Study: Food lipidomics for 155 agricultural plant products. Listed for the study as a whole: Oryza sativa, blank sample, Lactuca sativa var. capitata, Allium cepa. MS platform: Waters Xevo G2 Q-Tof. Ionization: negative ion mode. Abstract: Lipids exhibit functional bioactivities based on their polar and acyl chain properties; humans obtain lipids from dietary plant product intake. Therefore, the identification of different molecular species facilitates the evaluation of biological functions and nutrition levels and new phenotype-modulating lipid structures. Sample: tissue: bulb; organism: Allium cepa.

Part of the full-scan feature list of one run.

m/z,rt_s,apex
898.5352,274,2.5e2
123.0555,274,2.0e2
854.5095,274,2.2e2
670.4471,274,4.1e2
697.4855,274,4.0e2
136.0540,274,3.0e2
848.5792,274,1.9e2
219.8474,275,4.4e2
199.8072,275,2.8e2
257.8204,275,2.1e2
159.9768,275,1.9e2
691.4327,275,5.0e2
819.5512,275,3.8e2
795.5530,275,3.6e2
672.4696,275,3.3e2
475.3770,275,2.5e2
261.8937,275,3.4e2
221.8442,275,3.0e2
820.5681,275,5.7e2
136.0511,275,3.8e2
673.4766,275,2.6e2
882.5584,276,4.0e2
671.4671,276,6.5e2
144.9200,276,2.6e2
846.5722,276,2.5e2
562.4983,276,6.7e2
137.0079,276,2.8e2
670.4489,276,6.5e2
918.5520,276,3.8e2
187.9396,276,2.8e2
870.5617,277,3.4e2
819.5374,277,3.4e2
106.0416,277,2.3e2
696.4703,277,1.9e2
793.5385,277,3.4e2
816.5832,277,4.3e2
255.8234,277,2.6e2
134.0353,277,2.5e2
798.6031,277,2.5e2
144.8830,278,4.3e2
